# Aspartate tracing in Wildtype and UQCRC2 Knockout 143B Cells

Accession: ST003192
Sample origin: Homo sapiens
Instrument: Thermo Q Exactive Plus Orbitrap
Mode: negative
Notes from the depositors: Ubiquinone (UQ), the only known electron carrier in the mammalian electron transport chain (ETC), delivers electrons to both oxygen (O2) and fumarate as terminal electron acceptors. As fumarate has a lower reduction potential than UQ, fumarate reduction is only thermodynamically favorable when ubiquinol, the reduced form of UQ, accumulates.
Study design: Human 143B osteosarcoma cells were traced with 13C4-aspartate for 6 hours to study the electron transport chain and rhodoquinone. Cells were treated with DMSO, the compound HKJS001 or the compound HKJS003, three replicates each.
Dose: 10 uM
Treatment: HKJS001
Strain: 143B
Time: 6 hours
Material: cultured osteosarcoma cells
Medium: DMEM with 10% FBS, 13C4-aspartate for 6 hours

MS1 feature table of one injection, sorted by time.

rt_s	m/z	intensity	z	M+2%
475	100.039	3.0e4	-	-
475	173.044	2.8e4	-	-
475	369.120	2.4e4	-	-
475	409.986	2.3e4	-	-
475	417.179	7.8e4	-	-
475	232.093	4.9e4	-	-
475	561.118	3.1e4	-	-
475	378.097	3.1e4	-	-
475	347.102	2.9e4	-	-
475	222.024	2.9e4	-	-
476	246.921	1.7e5	-	-
476	176.008	1.5e5	-	-
476	248.918	1.3e5	-	-
476	664.117	1.2e5	1	-
476	245.114	1.1e5	-	-
476	295.055	1.0e5	1	46
476	428.214	8.7e4	1	-
476	202.082	6.8e4	-	-
476	175.071	6.8e4	-	-
476	161.055	6.3e4	-	-
476	114.029	4.9e4	-	-
476	177.993	4.9e4	-	-
476	215.055	4.3e4	-	-
476	149.044	3.9e4	-	-
476	247.060	3.5e4	-	-
476	160.060	3.1e4	-	-
476	226.108	3.0e4	-	-
476	179.859	2.9e4	-	-
476	242.103	2.7e4	-	-
476	183.065	2.6e4	-	-
476	300.001	2.4e4	-	-
476	229.071	2.4e4	-	-
476	239.077	9.9e4	-	-
476	503.160	5.1e4	1	39
476	665.091	3.0e4	-	-
476	330.002	2.8e4	-	-
476	471.073	2.4e4	-	-
478	170.045	6.9e4	-	-
478	158.045	6.6e4	-	-
478	178.005	5.6e4	-	-
478	118.044	5.1e4	-	-
478	331.071	3.7e4	-	-
478	248.071	3.6e4	-	-
478	173.009	3.1e4	-	-
478	188.092	2.5e4	-	-
478	328.168	7.2e4	-	-
479	249.109	2.1e5	-	-
479	176.055	1.3e5	-	-
479	609.130	1.0e5	-	-
479	302.101	7.2e4	-	-
479	375.153	7.1e4	-	-
479	607.134	1.5e5	-	-
479	245.094	1.3e5	1	-
479	298.114	6.2e4	-	-
479	667.089	3.3e4	-	-
479	244.098	3.1e4	1	69
479	623.107	2.9e4	-	-
479	552.175	2.8e4	-	-
479	419.176	2.7e4	-	-
479	230.800	2.3e4	-	-
480	154.868	1.6e5	-	-
480	288.120	1.5e5	-	-
480	226.048	1.3e5	-	-
480	152.995	1.3e5	-	-
480	118.053	8.8e4	-	-
480	211.943	7.2e4	-	-
480	181.026	6.3e4	-	-
480	213.072	5.5e4	-	-
480	118.008	3.6e4	-	-
480	162.957	2.8e4	-	-
481	310.103	3.3e4	-	-
481	552.157	3.0e4	1	-
481	268.076	2.7e4	-	-
481	625.104	2.4e4	-	-
481	405.162	2.3e4	-	-
482	806.278	1.4e5	1	43
482	194.048	8.8e4	-	-
482	177.859	5.3e4	-	-
482	864.236	3.9e4	-	-
482	469.076	3.4e4	1	-
482	259.104	3.3e4	-	-
482	113.034	3.1e4	-	-
482	213.016	2.9e4	-	-
482	608.137	2.9e4	-	-
482	115.002	2.6e4	-	-
482	250.112	2.3e4	-	-
482	428.109	2.3e4	-	-
482	243.077	3.2e4	-	-
483	245.923	2.3e5	1	-
483	354.072	7.8e4	-	-
483	176.858	4.8e4	-	-
483	125.000	4.3e4	-	-
483	352.027	4.2e4	-	-
483	330.009	3.4e4	-	-
483	127.014	3.2e4	-	-
483	124.893	2.9e4	-	-
484	306.100	7.3e4	1	-
484	403.194	5.5e4	-	-
485	209.946	1.3e5	-	-
485	119.047	5.7e4	-	-
485	760.263	3.8e4	-	-
485	108.020	3.0e4	-	-
485	305.103	2.5e4	-	-
485	229.082	2.3e4	-	-
485	680.244	4.1e4	1	-
485	319.091	2.6e4	-	-
486	247.920	2.2e5	1	38
486	211.083	1.6e5	-	-
486	162.076	4.7e4	-	-
486	118.056	4.5e4	-	-
486	336.021	4.3e4	-	-
486	338.019	4.1e4	-	-
486	182.856	3.7e4	-	-
486	127.111	3.0e4	-	-
488	218.032	2.0e5	-	-
488	350.030	5.5e4	-	-
488	174.860	4.7e4	-	-
488	215.041	4.5e4	-	-
488	215.128	4.2e4	-	-
488	211.000	3.2e4	-	-
488	110.898	3.0e4	-	-
488	217.082	3.0e4	-	-
488	126.055	2.7e4	-	-
488	458.225	2.6e4	-	-
489	217.036	9.3e4	-	-
489	178.858	6.3e4	-	-
489	96.921	4.3e4	-	-
489	166.026	3.7e4	-	-
489	197.957	3.2e4	-	-
489	248.054	1.7e5	1	-
490	167.833	1.7e5	-	-
490	154.868	1.4e5	-	-
490	213.970	8.7e4	-	-
490	198.953	8.6e4	-	-
490	180.858	8.2e4	-	-
490	128.891	8.2e4	-	-
490	919.205	7.2e4	-	-
490	137.890	6.6e4	-	-
490	93.044	6.4e4	-	-
490	425.146	5.9e4	-	-
490	166.038	3.9e4	-	-
490	276.932	3.3e4	-	-
490	110.071	3.3e4	-	-
490	332.915	2.3e4	-	-
491	247.954	2.9e4	-	-
491	435.173	2.3e4	-	-
492	168.831	1.8e5	-	-
492	245.043	1.5e5	1	41
492	286.912	1.4e5	-	-
492	154.946	1.1e5	-	-
492	130.888	9.8e4	-	-
492	209.933	8.0e4	-	-
492	174.946	6.1e4	-	-
492	226.001	5.7e4	-	-
492	137.034	5.1e4	-	-
492	110.925	4.9e4	-	-
492	187.060	4.5e4	-	-
492	321.003	4.3e4	-	-
492	159.844	4.3e4	-	-
492	177.039	4.3e4	-	-
492	219.033	4.2e4	-	-
492	356.016	4.1e4	-	-
492	108.901	3.9e4	-	-
492	156.865	3.9e4	-	-
492	420.108	3.7e4	-	-
492	701.079	3.6e4	-	-
492	330.165	3.6e4	-	-
492	246.956	3.0e4	-	-
492	234.921	3.0e4	-	-
492	112.922	2.9e4	-	-
492	268.901	2.8e4	-	-
492	375.188	2.6e4	-	-
492	257.924	2.4e4	-	-
492	234.802	2.3e4	-	-
492	418.112	1.0e5	-	-
492	258.921	8.3e4	-	-
492	312.908	7.2e4	1	49
492	330.919	4.7e4	1	-
492	274.086	2.8e4	-	-
492	336.898	2.7e4	-	-
492	242.103	2.3e4	-	-
493	187.071	1.5e5	-	-
493	282.065	1.5e5	1	-
493	283.029	8.3e4	-	-
493	201.801	7.7e4	-	-
493	161.841	7.0e4	-	-
493	105.018	5.6e4	-	-
493	172.829	5.6e4	-	-
493	288.909	5.3e4	-	-
493	479.117	4.9e4	-	-
493	218.103	4.4e4	-	-
493	793.172	4.1e4	-	-
493	299.024	3.9e4	-	-
493	318.041	3.8e4	-	-
493	233.924	3.8e4	-	-
493	318.010	2.9e4	-	-
493	227.998	2.6e4	-	-
493	180.087	2.5e4	-	-
493	311.912	2.4e4	-	-
494	240.981	7.7e4	-	-
494	361.007	6.5e4	-	-
494	274.931	3.3e4	-	-
494	322.066	2.9e4	-	-
495	260.980	1.0e5	-	-
495	319.006	1.0e5	-	-
495	238.984	9.4e4	-	-
495	119.034	6.2e4	-	-
495	167.836	5.9e4	-	-
495	99.924	5.8e4	-	-
495	722.059	5.5e4	-	-
495	245.958	4.8e4	-	-
495	354.053	3.3e4	-	-
495	272.935	3.1e4	-	-
495	329.152	2.6e4	-	-
495	258.982	9.2e4	-	-
495	404.014	2.6e4	-	-
496	170.832	1.0e5	-	-
496	318.076	9.4e4	1	-
496	139.006	9.3e4	-	-
496	273.932	7.4e4	-	-
496	168.835	6.3e4	-	-
496	391.024	5.0e4	1	88
496	275.929	5.0e4	-	-
496	831.152	3.7e4	-	-
496	307.060	3.3e4	-	-
496	293.010	3.0e4	-	-
496	201.076	2.9e4	-	-
496	150.001	2.5e4	-	-
496	424.033	2.5e4	-	-
497	316.114	3.3e4	-	-
497	221.927	2.8e4	-	-
497	407.035	2.5e4	-	-
497	598.013	2.5e4	-	-
497	579.030	2.3e4	-	-
498	135.893	2.3e5	-	-
498	107.035	2.1e5	-	-
498	132.055	1.7e5	-	-
498	720.060	1.2e5	1	-
498	83.024	9.5e4	-	-
498	367.104	7.7e4	-	-
498	173.044	6.5e4	-	-
498	246.020	5.5e4	-	-
498	136.050	4.8e4	-	-
498	185.980	4.3e4	-	-
498	236.958	3.5e4	-	-
498	387.019	3.3e4	-	-
498	167.106	3.0e4	-	-
498	873.189	2.8e4	-	-
498	227.066	2.6e4	-	-
498	407.124	2.4e4	-	-
498	231.098	1.4e5	1	-
499	383.027	1.8e5	-	-
499	181.028	1.6e5	-	-
499	136.862	1.2e5	-	-
499	181.037	1.2e5	-	-
499	245.077	1.1e5	1	-
499	132.899	9.2e4	-	-
499	107.024	5.3e4	-	-
499	157.129	5.3e4	-	-
499	333.059	4.7e4	-	-
499	155.864	4.5e4	-	-
499	309.109	3.9e4	-	-
499	220.929	3.6e4	-	-
499	127.014	3.2e4	-	-
499	329.124	2.8e4	-	-
499	73.568	2.5e4	-	-
499	305.064	2.5e4	-	-
499	353.071	2.3e4	-	-
499	517.127	8.5e4	1	55
499	662.603	2.5e4	-	-
501	457.167	1.8e5	-	-
501	385.023	1.3e5	1	-
501	384.024	9.2e4	-	-
501	319.027	9.1e4	-	-
501	371.071	5.9e4	-	-
501	128.047	5.7e4	-	-
501	218.994	4.8e4	-	-
501	183.034	4.4e4	-	-
501	162.957	4.1e4	-	-
501	167.056	3.8e4	-	-
501	266.151	2.8e4	-	-
501	100.039	2.8e4	-	-
501	551.078	4.3e4	1	60
501	336.094	3.0e4	-	-
501	402.164	2.6e4	-	-
502	145.053	2.0e5	-	-
502	145.117	1.4e5	-	-
502	808.171	6.1e4	-	-
502	110.023	5.8e4	-	-
502	99.055	5.7e4	-	-
502	313.100	5.5e4	-	-
502	328.022	3.1e4	-	-
502	411.077	2.7e4	-	-
502	607.227	8.3e4	-	-
502	265.020	4.5e4	-	-
502	458.170	3.3e4	-	-
503	202.082	8.2e4	-	-
503	168.014	6.8e4	-	-
503	88.003	5.0e4	-	-
503	830.153	5.0e4	-	-
503	333.111	4.1e4	-	-
503	142.037	4.0e4	-	-
503	213.112	3.8e4	-	-
503	108.020	3.7e4	-	-
503	135.970	3.3e4	-	-
503	373.068	3.0e4	-	-
503	223.133	2.7e4	-	-
503	284.061	2.4e4	-	-
504	661.171	3.7e4	-	-
504	528.204	2.4e4	-	-
505	493.119	2.3e5	1	41
505	356.149	1.8e5	1	5
505	291.131	1.8e5	-	-
505	84.044	1.5e5	-	-
505	329.086	1.4e5	1	-
505	82.028	1.3e5	-	-
505	80.964	1.2e5	-	-
505	627.220	9.2e4	1	-
505	181.965	7.6e4	-	-
505	787.116	7.6e4	-	-
505	481.164	7.6e4	1	-
505	257.077	6.8e4	-	-
505	141.979	6.8e4	-	-
505	347.050	6.1e4	-	-
505	241.011	4.0e4	-	-
505	181.086	3.8e4	-	-
505	159.126	3.6e4	-	-
505	184.097	2.9e4	-	-
505	77.968	2.8e4	-	-
505	497.138	2.7e4	-	-
505	243.966	2.5e4	-	-
505	379.082	6.3e4	-	-
505	422.120	4.0e4	1	24
505	330.024	3.5e4	-	-
506	377.085	1.6e5	-	-
506	436.112	1.5e5	1	-
506	74.023	1.3e5	-	-
506	488.181	5.9e4	1	-
506	194.905	5.8e4	-	-
506	115.919	5.4e4	-	-
506	182.986	5.1e4	-	-
506	185.041	5.0e4	-	-
506	130.038	4.9e4	-	-
506	96.976	4.7e4	-	-
506	458.125	4.2e4	1	-
506	200.996	4.0e4	-	-
506	72.992	3.6e4	-	-
506	585.110	3.6e4	-	-
506	133.065	2.9e4	-	-
506	95.024	2.8e4	-	-
506	503.146	2.4e4	-	-
507	460.109	5.7e4	1	-
507	640.116	3.2e4	1	34
507	356.050	3.1e4	-	-
507	452.027	2.6e4	-	-
508	98.023	2.1e5	-	-
508	145.085	1.3e5	-	-
508	275.088	8.8e4	-	-
508	276.063	6.5e4	-	-
508	468.117	5.6e4	-	-
508	183.017	4.5e4	-	-
508	99.007	3.7e4	-	-
508	241.144	2.5e4	-	-
508	438.115	2.2e5	1	19
508	472.065	9.9e4	1	48
508	606.166	5.4e4	1	31
508	507.149	3.4e4	-	-
508	383.100	3.4e4	-	-
508	321.130	2.7e4	-	-
509	335.095	2.0e5	-	-
509	100.932	1.2e5	-	-
509	188.045	9.2e4	-	-
509	270.076	7.1e4	-	-
509	308.032	6.9e4	-	-
509	97.039	4.9e4	-	-
509	141.054	4.9e4	-	-
509	439.054	4.1e4	-	-
509	364.092	2.7e4	-	-
509	443.091	2.3e4	-	-
509	417.060	1.4e5	1	20
509	359.168	3.4e4	-	-
511	286.977	1.2e5	-	-
511	107.035	1.1e5	-	-
511	132.055	8.5e4	-	-
511	108.011	7.5e4	-	-
511	81.952	7.5e4	-	-
511	451.010	6.8e4	1	51
511	543.000	5.2e4	-	-
511	170.117	4.4e4	-	-
511	84.008	3.9e4	-	-
511	192.102	3.8e4	-	-
511	211.133	3.6e4	-	-
511	434.135	3.0e4	-	-
511	81.044	2.6e4	-	-
511	356.107	2.6e4	-	-
511	297.046	2.3e4	-	-
511	302.099	2.1e5	1	-
511	418.000	6.3e4	-	-
511	564.057	4.3e4	1	23
511	482.091	2.5e4	-	-
